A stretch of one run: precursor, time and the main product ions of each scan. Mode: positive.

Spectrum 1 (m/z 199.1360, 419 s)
strong (>30%): 139.0774 167.0727
medium (5-30%): 97.0662 121.1030 125.0615 181.1249
weak (<5%): 57.0346 79.0554 93.0712 107.0871 109.0664 111.0820 121.0666 135.1187 139.1134 163.1141 181.0893 199.1357

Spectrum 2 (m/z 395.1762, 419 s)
strong (>30%): 215.1092 229.1250 243.1049 243.1410 257.1201 271.1370 275.1317 285.1161 289.1471 299.1321 303.1273 317.1429 331.1595 335.1565 345.1380 363.1509 377.1645 395.1762

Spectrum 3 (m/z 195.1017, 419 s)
strong (>30%): 107.0871 121.1029 135.0824 149.0983 167.1091 195.1030
medium (5-30%): 55.0190 79.0554 83.0503 93.0712 111.0456 121.0666 131.0875 135.1187 139.1138 153.0931 163.0775 177.0934

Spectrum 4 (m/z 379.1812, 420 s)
strong (>30%): 199.1144 227.1096 241.1258 245.1200 255.1416 259.1360 273.1161 273.1528 287.1323 301.1117 301.1476 315.1636 319.1595 333.1752 343.1591 347.1568 361.1720 379.1809

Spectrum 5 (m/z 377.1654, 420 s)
strong (>30%): 271.1372 299.1319 317.1438 331.1589 359.1532 377.1639
medium (5-30%): 199.1153 211.1150 225.1310 229.1250 239.1104 243.1048 243.1414 253.1268 257.1209 285.1524 313.1477 345.1401

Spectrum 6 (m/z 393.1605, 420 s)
strong (>30%): 393.1582
medium (5-30%): 199.1148 227.1102 241.1257 245.1203 255.1055 269.1213 273.1163 287.1320 297.1160 315.1266 315.1635 329.1430 333.1380 347.1539 361.1336 375.1456 375.1897

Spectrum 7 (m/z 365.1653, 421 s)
strong (>30%): 173.0986 227.1103 241.1259 245.1204 259.1364 273.1166 287.1324 301.1480 305.1432 319.1585 347.1539 365.1642
medium (5-30%): 157.1033 199.1145 231.1047 255.1417 329.1433 333.1379

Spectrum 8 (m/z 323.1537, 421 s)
strong (>30%): 189.0938 203.1095 217.1252 231.1039 245.1206 259.1361 263.1307 277.1475 305.1431 323.1525
medium (5-30%): 133.1030 157.1037 173.1349 175.0778 175.1142 199.1151 217.0895 231.1410

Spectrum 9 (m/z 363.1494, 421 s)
strong (>30%): 257.1213 299.1683 303.1277 317.1429 345.1752 363.1471
medium (5-30%): 173.0985 215.1097 229.1257 239.1099 243.1044 257.1570 271.1367 285.1525 299.1320 303.1634 317.1794 345.1375

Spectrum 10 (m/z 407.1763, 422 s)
strong (>30%): 407.1744
medium (5-30%): 107.0871 227.1102 241.1263 255.1053 269.1211 283.1369 287.1324 301.1477 311.1318 315.1326 315.1637 329.1432 343.1593 347.1539 361.1706 375.1505 389.1651

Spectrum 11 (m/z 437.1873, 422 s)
strong (>30%): 83.0503 227.1112 243.1047 253.1280 257.1203 271.1379 299.1336 313.1504 327.1285 327.1660 341.1452 345.1404 359.1562 377.1663 387.1520 401.1618 405.1663 419.1751

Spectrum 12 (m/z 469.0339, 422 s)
strong (>30%): 81.0347 141.0566 220.9580
medium (5-30%): 91.0225 99.0454 105.0714 111.0456 115.0229 117.0385 139.0328 140.0408 153.0569 183.0681 385.0070 403.0194 451.0225 451.3239 469.0350

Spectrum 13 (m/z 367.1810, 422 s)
strong (>30%): 173.0985 187.1145 201.0938 215.1099 229.0897 229.1253 243.1052 243.1414 247.0990 261.1142 271.1366 289.1115 289.1480 303.1636 307.1233 335.1165 349.1707 367.1850

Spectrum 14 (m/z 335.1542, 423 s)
strong (>30%): 229.1255 289.1475 317.1428 335.1527
medium (5-30%): 131.1199 159.1191 173.0990 187.1144 201.0936 201.1305 215.1101 229.0898 243.1416 257.1209 271.1367 275.1319 303.1277 317.1790

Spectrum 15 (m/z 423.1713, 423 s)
strong (>30%): 423.1681
medium (5-30%): 119.0873 135.0824 157.1034 257.1209 271.1032 271.1371 285.1167 299.1321 317.1432 327.1272 327.1641 345.1378 359.1536 363.1500 373.1325 391.1414 405.1548

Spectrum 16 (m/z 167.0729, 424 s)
strong (>30%): 111.0821 139.0774
medium (5-30%): 55.0190 79.0554 83.0867 93.0712 97.0662 107.0871 111.0457 121.0666 121.1030 125.0615 167.0729
weak (<5%): 55.0554 81.0711 95.0869 107.0507 149.0620

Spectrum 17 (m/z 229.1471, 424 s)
strong (>30%): 119.0873 137.0982 165.0934
medium (5-30%): 83.0867 91.0555 93.0712 95.0869 109.1029 111.0821 123.0822 139.0774 147.0827 155.1087 161.0984 169.0875 171.1042 179.1093 183.1186

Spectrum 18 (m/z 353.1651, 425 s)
strong (>30%): 119.0874 173.0986 187.1147 201.0940 201.1304 215.1098 219.1049 229.1259 233.1196 247.1358 257.1208 261.1143 275.1319 289.1480 303.1270 307.1595 335.1540 353.1648

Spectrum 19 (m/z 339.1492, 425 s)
strong (>30%): 107.0870 145.1033 159.0827 163.0779 173.0984 191.1092 201.0938 205.0886 215.1099 219.1046 233.1198 247.0994 261.1160 279.1281 289.1114 293.1431 321.1397 339.1455

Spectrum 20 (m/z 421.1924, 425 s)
strong (>30%): 283.1372 297.1533 343.1600 403.1848 421.1936
medium (5-30%): 227.1097 241.1263 255.1056 255.1427 269.1216 297.1169 301.1482 311.1327 325.1486 343.1229 357.1769 361.1306 389.1244

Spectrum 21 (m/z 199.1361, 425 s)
strong (>30%): 139.0773 167.0726
medium (5-30%): 55.0189 57.0346 83.0867 93.0712 111.0820 121.0665 163.1140
weak (<5%): 79.0554 95.0868 107.0870 111.0456 115.0407 121.1029 135.1187 149.0619 181.1248

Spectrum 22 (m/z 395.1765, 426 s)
strong (>30%): 189.0939 215.1098 229.1260 243.1051 257.1205 271.1366 285.1163 289.1475 299.1319 303.1266 317.1433 331.1586 345.1376 377.1657 395.1752
medium (5-30%): 173.0979 271.1006 275.1308

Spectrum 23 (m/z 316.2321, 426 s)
strong (>30%): 316.2316
medium (5-30%): 229.1858 302.0464
weak (<5%): 107.0870 123.0824 202.1627 214.1621 217.1858 270.1598 281.1426 298.1509

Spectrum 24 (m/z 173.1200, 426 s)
strong (>30%): 95.0869
medium (5-30%): 123.0823 131.0874 145.1033
weak (<5%): 67.0554 71.0503 81.0711 113.0614 113.0977 117.0716 145.0670

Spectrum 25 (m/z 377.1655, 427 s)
strong (>30%): 299.1320 331.1585 359.1539 377.1639
medium (5-30%): 211.1154 215.1096 225.1311 227.1108 229.1252 243.1422 253.1275 257.1203 271.1011 271.1367 285.1167 285.1526 313.1477 317.1434

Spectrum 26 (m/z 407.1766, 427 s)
strong (>30%): 269.1214 301.1484 329.1433 389.1637 407.1753
medium (5-30%): 109.0666 227.1106 241.1257 255.1417 283.1373 287.1328 311.1326 315.1273 343.1598 347.1543 357.1392 361.1703 375.1528

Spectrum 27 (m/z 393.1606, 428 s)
strong (>30%): 393.1585
medium (5-30%): 199.1148 227.1095 241.1264 255.1049 269.1208 287.1314 297.1524 301.1110 301.1477 315.1273 329.1423 333.1380 343.1232 347.1534 361.1336 375.1459 375.1900

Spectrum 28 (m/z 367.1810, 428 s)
strong (>30%): 107.0870 173.0984 201.0937 203.1101 215.1101 219.1036 229.0898 229.1253 243.1049 243.1411 261.1147 271.1368 289.1112 289.1475 303.1633 307.1226 349.1699 367.1804

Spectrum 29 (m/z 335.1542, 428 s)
strong (>30%): 229.1254 243.1412 275.1323 289.1476 317.1427 317.1789 335.1526
medium (5-30%): 157.1035 159.1193 171.1193 173.0986 187.1147 201.0941 215.1100 243.1044 257.1210 271.1371 299.1319

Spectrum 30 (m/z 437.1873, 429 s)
strong (>30%): 359.1551 437.1933
medium (5-30%): 107.0873 109.0664 239.1108 271.1352 281.1216 299.1326 313.1476 331.1589 341.1437 345.1378 373.1720 377.1688 387.1469 391.1844 405.1646 419.1763

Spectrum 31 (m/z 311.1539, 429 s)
strong (>30%): 107.0507 149.0619 163.0777 167.0725 173.0988 177.0934 187.1145 191.0731 191.1094 205.0894 205.1255 219.1044 233.1204 247.0989 251.1282 261.1155 279.1273 293.1429

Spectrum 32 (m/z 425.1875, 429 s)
strong (>30%): 59.0503
medium (5-30%): 83.0504 107.0873 117.0928 189.0935 217.0892 227.1106 231.1049 243.1048 269.1216 287.1328 301.1482 315.1275 329.1432 333.1391 347.1547 375.1511 407.1802

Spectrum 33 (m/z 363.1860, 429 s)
strong (>30%): 171.1193 215.1099 229.1257 243.1046 243.1416 257.1211 257.1571 271.1367 285.1161 285.1525 299.1321 299.1681 303.1279 317.1425 317.1792 345.1375 345.1741 363.1855

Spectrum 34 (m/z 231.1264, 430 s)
strong (>30%): 139.0774 167.0728
medium (5-30%): 93.0712 111.0821 121.0666 143.0877 153.0931 157.1034 171.0828 171.1039 171.1191 185.0986 185.1352 189.0934 203.1095 213.0942 213.1304 213.1708

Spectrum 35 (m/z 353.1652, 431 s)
strong (>30%): 161.0984 173.0986 177.0937 187.1144 201.0939 205.1252 215.1099 219.1040 229.1255 233.1202 247.1360 257.1212 261.1152 275.1319 293.1439 321.1388 335.1543 353.1635

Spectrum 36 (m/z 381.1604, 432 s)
strong (>30%): 131.1201 201.0939 215.1103 217.1253 229.1258 243.1056 257.1206 275.1325 303.1273 303.1638 317.1429 349.1339 363.1459 381.1567
medium (5-30%): 83.0505 173.0987 285.1187 335.1555

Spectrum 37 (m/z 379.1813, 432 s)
strong (>30%): 227.1100 241.1251 245.1203 255.1421 259.1370 273.1163 273.1518 287.1320 301.1476 315.1637 333.1744 361.1692 379.1804
medium (5-30%): 173.0987 213.1302 231.1048 319.1568 329.1424

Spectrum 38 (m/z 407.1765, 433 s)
strong (>30%): 407.1742
medium (5-30%): 107.0871 227.1111 241.1260 255.1044 255.1423 269.1229 283.1371 287.1325 301.1479 311.1317 315.1278 329.1430 343.1590 347.1541 361.1696 375.1517 389.1625

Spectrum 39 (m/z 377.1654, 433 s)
strong (>30%): 299.1319 317.1428 331.1587 359.1534 377.1639
medium (5-30%): 119.0874 173.0988 211.1152 225.1308 229.1261 239.1099 243.1407 253.1263 257.1210 271.1368 285.1165 285.1525 313.1476

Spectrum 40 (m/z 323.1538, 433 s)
strong (>30%): 217.1255 245.1206 323.1518
medium (5-30%): 157.1035 161.0984 175.0782 175.1145 189.0939 199.1148 203.1096 217.0895 231.1047 235.1354 259.1364 263.1310 277.1476 291.1273 305.1424

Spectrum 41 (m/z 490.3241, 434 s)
strong (>30%): 110.0981 472.3128 490.3239
medium (5-30%): 416.3220
weak (<5%): 81.0347 81.0711 93.0713 109.0666 150.1299 444.3156 454.3022 462.3274

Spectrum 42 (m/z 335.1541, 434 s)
strong (>30%): 335.1524
medium (5-30%): 145.1033 157.1034 173.0987 187.1145 201.0940 215.1097 229.0901 229.1258 243.1419 257.1212 271.1372 271.1733 275.1324 289.1479 303.1287 317.1427 317.1800

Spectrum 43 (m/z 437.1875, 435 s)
strong (>30%): 359.1542 419.1732 437.1928
medium (5-30%): 83.0504 95.0870 253.1259 271.1377 285.1529 295.1370 299.1322 313.1486 327.1274 341.1432 345.1382 377.1664 387.1479 391.1823 405.1640

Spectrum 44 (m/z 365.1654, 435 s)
strong (>30%): 199.1151 227.1101 241.1263 245.1201 259.1371 287.1320 301.1477 305.1433 319.1585 347.1535 365.1638
medium (5-30%): 157.1034 171.1203 203.1098 231.1049 269.1211 273.1162 333.1384

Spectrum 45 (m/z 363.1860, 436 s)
strong (>30%): 211.1149 215.1102 229.1251 243.1055 243.1415 257.1206 257.1575 271.1369 285.1164 285.1523 299.1681 303.1271 303.1633 317.1423 317.1792 345.1375 345.1747 363.1854

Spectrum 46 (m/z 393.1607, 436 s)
strong (>30%): 393.1584
medium (5-30%): 199.1144 227.1104 241.1261 255.1064 255.1419 259.1364 269.1211 287.1321 301.1479 315.1273 315.1640 329.1424 333.1384 347.1531 361.1320 375.1436 375.1917

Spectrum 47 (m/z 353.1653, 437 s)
strong (>30%): 107.0871 173.0987 177.0940 187.1147 201.0939 215.1100 229.1254 233.1192 243.1057 247.1358 257.1209 261.1156 275.1318 289.1474 293.1436 303.1268 335.1534 353.1650

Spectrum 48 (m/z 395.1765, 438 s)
strong (>30%): 257.1211 271.1366 317.1428 331.1585 377.1647 395.1754
medium (5-30%): 201.0943 215.1100 229.1255 243.1047 275.1323 285.1166 289.1477 299.1320 335.1557 345.1382 349.1706 363.1497

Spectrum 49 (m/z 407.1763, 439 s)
strong (>30%): 329.1422 407.1739
medium (5-30%): 227.1105 241.1256 255.1420 269.1211 283.1369 287.1322 301.1479 311.1315 315.1269 315.1635 343.1593 347.1541 357.1382 361.1697 375.1511 389.1628

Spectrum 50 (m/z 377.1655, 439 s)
strong (>30%): 271.1371 331.1584 359.1536 377.1639
medium (5-30%): 211.1152 215.1098 225.1305 229.1256 239.1105 243.1419 253.1262 257.1213 285.1527 299.1322 313.1480 317.1428 345.1394 359.1913

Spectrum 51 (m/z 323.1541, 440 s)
strong (>30%): 203.1098 217.1256 231.1047 235.1351 245.1211 259.1369 263.1321 277.1478 305.1430 323.1524
medium (5-30%): 145.1036 161.0985 171.1191 175.0781 185.0987 189.0939 189.1298 231.1408

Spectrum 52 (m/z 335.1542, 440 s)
strong (>30%): 215.1097 229.1259 257.1212 275.1321 289.1476 317.1430 335.1531
medium (5-30%): 159.1194 173.0988 187.1145 201.0941 201.1309 243.1052 243.1415 247.1367 271.1373 271.1734 317.1796

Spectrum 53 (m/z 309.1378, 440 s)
strong (>30%): 309.1357
medium (5-30%): 119.0872 133.1031 145.1033 159.1191 161.0985 175.0779 175.1142 187.1142 189.0938 203.1096 217.0893 217.1254 231.1046 249.1141 263.1313 291.1274 291.1635

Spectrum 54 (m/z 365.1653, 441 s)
strong (>30%): 119.0875 185.0994 199.1149 227.1101 231.1046 231.1404 241.1261 245.1203 259.1368 273.1165 287.1317 301.1469 305.1428 319.1588 333.1381 347.1536 365.1643
medium (5-30%): 173.0986

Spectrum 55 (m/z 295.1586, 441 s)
strong (>30%): 119.0873 147.0825 161.0985 175.0781 175.1144 189.0938 189.1301 203.1095 217.0895 217.1254 221.1189 231.1413 235.0986 235.1348 249.1518 263.1324 277.1476 295.1581

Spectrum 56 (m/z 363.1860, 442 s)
strong (>30%): 215.1098 229.1257 243.1048 243.1414 257.1209 257.1578 285.1169 285.1527 299.1684 303.1273 303.1639 317.1431 317.1796 345.1751 363.1856
medium (5-30%): 271.1373 327.1641 345.1386

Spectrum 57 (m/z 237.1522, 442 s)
strong (>30%): 123.0822 177.0936 205.0889
medium (5-30%): 107.0870 109.0664 117.0717 121.1030 131.0876 133.1032 135.0824 149.0983 159.0829 161.0984 163.0778 163.1143 177.1294 191.1090 219.1409

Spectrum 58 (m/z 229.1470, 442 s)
strong (>30%): 93.0713 99.0455 133.1031 151.1140 179.1093
medium (5-30%): 81.0711 91.0555 95.0505 107.0871 119.0874 137.0982 169.1036 173.0987 183.1194 197.1199 201.0938 201.1305 211.1355

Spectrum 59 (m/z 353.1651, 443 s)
strong (>30%): 123.0823 159.0825 159.1190 173.0985 187.1143 201.0937 215.1099 229.1257 233.1202 247.1356 261.1168 275.1321 293.1431 303.1270 307.1598 321.1400 335.1542 353.1659

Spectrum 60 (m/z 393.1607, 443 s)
strong (>30%): 393.1582
medium (5-30%): 227.1103 229.1256 241.1262 255.1053 269.1213 273.1165 287.1326 301.1118 301.1487 315.1278 315.1636 329.1424 333.1387 347.1534 361.1314 375.1421 375.1910

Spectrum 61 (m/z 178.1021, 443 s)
strong (>30%): 55.0554 83.0868 97.1026 125.0980 178.1019
medium (5-30%): 55.0191 57.0711 69.0347 69.0710 81.0711 86.0613 100.0772 100.1135 107.0871 142.1248
weak (<5%): 67.0554 72.0455 79.0555

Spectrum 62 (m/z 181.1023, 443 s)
strong (>30%): 84.0901 98.1059 121.1030 126.1014 181.1027
medium (5-30%): 55.0554 56.0587 57.0711 71.0503 83.0503 83.0868 93.0713 97.1026 107.0871 121.0667 135.0824 135.1189 163.1142

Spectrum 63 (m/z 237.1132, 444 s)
strong (>30%): 123.0822 163.0778 177.0936 237.1137
medium (5-30%): 111.0457 121.0666 121.1031 133.0668 133.1031 135.0826 149.0983 159.0827 159.1191 179.1093 191.1092 193.0889 205.0891 219.1408

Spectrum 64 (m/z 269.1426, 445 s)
strong (>30%): 121.0666 163.0777 177.0936 195.1044 205.0890 209.1202 237.1154 269.1412
medium (5-30%): 107.0871 121.1030 123.0823 135.0824 149.0984 153.0932 191.1095 193.0891 209.0833 219.1047

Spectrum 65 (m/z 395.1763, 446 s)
strong (>30%): 215.1100 229.1260 243.1050 257.1210 271.1366 299.1320 303.1279 317.1427 331.1590 345.1374 363.1501 377.1645 395.1791
medium (5-30%): 157.1035 173.0985 201.0945 243.1420 285.1163

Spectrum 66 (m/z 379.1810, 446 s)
strong (>30%): 227.1108 301.1482 361.1708 379.1800
medium (5-30%): 173.0987 241.1257 245.1202 255.1419 259.1359 273.1169 273.1512 283.1373 287.1320 315.1633 319.1218 319.1595 329.1434 347.1548

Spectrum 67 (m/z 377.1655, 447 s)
strong (>30%): 257.1210 271.1372 299.1325 317.1432 331.1591 359.1540 377.1646
medium (5-30%): 171.1192 211.1153 215.1098 229.1256 243.1416 285.1167 285.1529 299.1683 313.1480 345.1400 359.1917

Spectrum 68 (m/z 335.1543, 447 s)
strong (>30%): 215.1101 229.1259 275.1322 289.1479 317.1430 335.1527
medium (5-30%): 157.1032 173.0989 187.1143 201.0939 229.1010 243.1048 243.1420 247.1363 257.1210 271.1371 289.1837 317.1797

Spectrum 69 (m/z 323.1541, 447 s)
strong (>30%): 161.0986 175.0779 175.1144 189.0938 203.1098 217.0898 217.1255 231.1050 231.1411 245.1208 259.1366 263.1318 277.1477 305.1429 323.1531
medium (5-30%): 119.0873 157.1035 291.1270

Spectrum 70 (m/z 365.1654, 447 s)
strong (>30%): 227.1102 245.1208 259.1368 287.1322 305.1433 319.1592 347.1539 365.1634
medium (5-30%): 157.1036 199.1155 213.1308 217.1252 231.1053 241.1259 269.1208 273.1163 301.1476 333.1385

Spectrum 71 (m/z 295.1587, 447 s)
strong (>30%): 119.0873 121.1030 161.0985 175.0781 175.1141 189.0939 189.1301 191.1092 203.1095 217.0899 217.1255 231.1413 235.0980 235.1348 249.1515 259.1369 277.1477 295.1573

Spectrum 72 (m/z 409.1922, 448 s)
strong (>30%): 83.0503 109.0665 215.1103 227.1112 243.1053 243.1423 271.1360 285.1179 285.1539 299.1331 313.1497 317.1451 331.1606 345.1764 359.1564 377.1700 391.1853 409.1962

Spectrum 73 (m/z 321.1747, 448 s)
strong (>30%): 173.0987 201.0938 215.1100 229.1258 243.1048 243.1414 261.1164 275.1320 275.1679 303.1633 321.1742
medium (5-30%): 145.1036 187.1144 201.1307 229.0896 233.1201 257.1575 261.1521

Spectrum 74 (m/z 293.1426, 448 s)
strong (>30%): 293.1401
medium (5-30%): 145.1033 159.0827 159.1191 173.0986 187.1146 191.1096 205.1250 212.1100 215.1097 219.1044 229.1239 233.0839 233.1202 247.1363 257.1338 261.1158 275.1315

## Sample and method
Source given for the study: environmental samples
Study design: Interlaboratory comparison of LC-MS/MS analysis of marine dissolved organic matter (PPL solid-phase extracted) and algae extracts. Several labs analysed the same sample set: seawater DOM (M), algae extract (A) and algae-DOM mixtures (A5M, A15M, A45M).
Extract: PPL solid-phase extraction
Material: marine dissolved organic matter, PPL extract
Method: laboratory 16
Study: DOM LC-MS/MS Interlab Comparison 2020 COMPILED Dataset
